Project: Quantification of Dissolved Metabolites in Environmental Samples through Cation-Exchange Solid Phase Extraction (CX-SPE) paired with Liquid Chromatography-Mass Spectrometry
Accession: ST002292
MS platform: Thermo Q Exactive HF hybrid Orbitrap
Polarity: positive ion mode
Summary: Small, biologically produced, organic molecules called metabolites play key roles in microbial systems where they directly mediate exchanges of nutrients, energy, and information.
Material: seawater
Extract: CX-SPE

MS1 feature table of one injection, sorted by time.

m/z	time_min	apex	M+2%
318.170	6.80	2.4e4	-
174.113	6.80	2.3e4	-
198.113	6.80	2.1e4	-
106.066	6.80	2.0e4	-
475.297	6.80	1.9e4	-
182.191	6.80	1.8e4	-
556.661	6.81	3.0e4	-
89.108	6.81	2.9e4	-
138.043	6.81	1.9e4	-
217.107	6.81	1.8e4	-
89.060	6.81	1.7e4	-
452.322	6.81	1.6e4	-
505.222	6.83	6.2e4	-
195.099	6.83	4.1e4	-
662.204	6.83	2.3e4	-
198.186	6.83	2.2e4	-
138.055	6.83	2.1e4	-
114.055	6.83	2.0e4	-
61.068	6.83	1.7e4	-
159.028	6.85	1.0e5	-
162.113	6.85	4.2e4	-
204.044	6.85	3.8e4	-
145.986	6.85	2.6e4	-
403.234	6.85	2.2e4	-
209.129	6.85	1.9e4	-
126.078	6.86	3.9e4	-
244.264	6.86	2.0e4	-
564.259	6.86	1.4e4	-
163.087	6.88	2.0e4	-
164.137	6.88	2.0e4	-
121.029	6.88	1.8e4	-
247.166	6.89	2.1e4	-
177.114	6.89	2.0e4	-
82.053	6.89	1.4e4	-
110.080	6.91	2.2e4	-
275.104	6.91	1.9e4	-
196.097	6.92	3.2e4	-
85.040	6.92	1.6e4	-
98.090	6.94	4.4e4	-
261.160	6.94	2.3e4	-
178.987	6.94	2.1e4	-
371.229	6.94	1.9e4	-
182.068	6.94	1.9e4	-
186.222	6.96	4.5e4	-
178.086	6.96	4.1e4	-
150.113	6.96	3.4e4	-
185.092	6.96	2.5e4	-
477.227	6.96	2.3e4	-
140.959	6.96	2.2e4	-
616.264	6.96	2.2e4	-
171.077	6.96	2.1e4	-
164.107	6.96	2.1e4	-
345.181	6.96	2.1e4	-
138.055	6.96	2.0e4	-
280.122	6.97	3.5e4	-
194.068	6.97	2.5e4	-
580.688	6.97	2.4e4	-
181.034	6.97	2.3e4	-
82.946	6.97	2.1e4	-
314.018	6.97	2.1e4	-
197.092	6.97	2.0e4	-
179.118	6.97	1.9e4	-
222.149	6.97	1.8e4	-
171.085	6.97	1.8e4	-
183.077	6.99	5.7e4	-
286.151	6.99	2.3e4	-
157.061	7.00	1.8e4	-
302.139	7.00	1.6e4	-
142.080	7.02	6.2e4	-
96.078	7.02	4.0e4	-
98.090	7.02	3.8e4	-
154.050	7.02	3.0e4	-
284.197	7.02	2.0e4	-
67.030	7.02	1.7e4	-
61.068	7.04	1.8e4	-
170.027	7.04	1.8e4	-
379.172	7.04	1.7e4	-
153.066	7.05	5.1e4	-
158.081	7.05	3.3e4	-
331.202	7.05	2.4e4	-
153.102	7.05	2.3e4	-
460.270	7.05	2.2e4	-
199.108	7.07	1.1e5	-
109.102	7.07	2.3e4	-
195.088	7.07	2.2e4	-
172.097	7.07	1.8e4	-
144.102	7.08	8.9e4	-
474.647	7.08	2.9e4	-
140.071	7.08	2.2e4	-
113.060	7.08	2.1e4	-
187.144	7.08	1.9e4	-
340.620	7.10	3.0e4	-
91.042	7.10	2.4e4	-
349.995	7.10	2.3e4	-
564.259	7.10	2.2e4	-
279.159	7.10	2.2e4	-
135.044	7.10	1.9e4	-
126.055	7.10	1.7e4	-
161.096	7.10	1.6e4	-
198.112	7.10	1.5e4	-
148.097	7.12	4.8e4	-
208.097	7.12	2.9e4	-
229.155	7.12	2.5e4	-
220.134	7.12	2.3e4	-
117.103	7.12	1.9e4	-
429.279	7.12	1.8e4	-
126.078	7.13	4.2e4	-
146.118	7.13	2.1e4	-
345.181	7.15	2.6e4	-
234.186	7.15	2.0e4	-
268.155	7.15	1.7e4	-
118.123	7.16	7.7e4	-
224.100	7.16	2.4e4	-
590.064	7.16	2.4e4	-
422.203	7.16	2.2e4	-
521.218	7.16	1.8e4	-
561.083	7.16	1.7e4	-
399.972	7.16	1.6e4	-
196.081	7.18	4.4e4	-
155.082	7.18	3.3e4	-
384.110	7.18	2.9e4	-
273.147	7.18	2.4e4	-
167.118	7.18	2.4e4	-
372.961	7.18	2.3e4	-
95.050	7.18	1.9e4	-
204.124	7.18	1.9e4	-
421.174	7.18	1.8e4	-
113.084	7.18	1.8e4	-
212.164	7.18	1.6e4	-
352.047	7.19	2.2e4	-
399.347	7.19	2.1e4	-
245.096	7.19	2.1e4	-
120.081	7.19	2.0e4	-
403.234	7.19	1.9e4	-
163.087	7.19	1.9e4	-
82.049	7.19	1.7e4	-
98.090	7.21	3.5e4	-
369.102	7.21	2.9e4	-
198.149	7.21	2.4e4	-
394.234	7.21	1.9e4	-
244.134	7.21	1.9e4	-
139.098	7.21	1.8e4	-
138.055	7.21	1.8e4	-
406.057	7.21	1.7e4	-
167.005	7.22	7.6e4	-
448.165	7.22	3.0e4	-
313.144	7.22	2.4e4	-
154.098	7.22	2.1e4	-
180.109	7.22	1.9e4	-
142.080	7.24	5.7e4	-
103.051	7.24	3.4e4	-
338.161	7.26	3.5e4	-
512.504	7.26	2.3e4	-
110.080	7.26	2.2e4	-
133.105	7.27	2.5e4	-
245.150	7.29	1.8e4	-
86.097	7.31	9.5e4	-
164.071	7.31	8.6e4	-
128.071	7.31	7.5e4	-
98.090	7.31	3.9e4	-
137.071	7.31	2.6e4	-
134.118	7.31	2.0e4	-
273.147	7.31	1.9e4	-
151.050	7.32	3.6e4	-
185.092	7.32	2.6e4	-
195.088	7.32	2.3e4	-
90.056	7.32	2.3e4	-
235.108	7.32	2.2e4	-
189.020	7.32	1.8e4	-
96.058	7.34	3.0e4	-
78.956	7.34	2.6e4	-
166.073	7.34	2.3e4	-
186.039	7.34	2.2e4	-
116.052	7.35	8.5e4	-
182.081	7.35	3.3e4	-
118.052	7.37	8.1e4	-
233.090	7.37	7.9e4	-
328.137	7.37	4.5e4	-
198.088	7.37	2.8e4	-
198.186	7.37	2.5e4	-
200.103	7.37	2.2e4	-
222.113	7.37	1.9e4	-
244.118	7.37	1.7e4	-
99.025	7.38	2.2e4	-
82.946	7.38	2.1e4	-
714.212	7.38	2.1e4	-
171.077	7.38	1.9e4	-
350.119	7.40	7.3e4	-
297.160	7.40	2.3e4	-
224.092	7.41	2.8e4	-
98.091	7.41	2.7e4	-
121.029	7.41	2.3e4	-
150.113	7.41	2.1e4	-
421.173	7.41	1.9e4	-
225.123	7.41	1.9e4	-
261.160	7.41	1.9e4	-
229.118	7.43	6.3e4	-
396.169	7.43	5.2e4	-
199.085	7.43	4.9e4	-
164.057	7.43	4.5e4	-
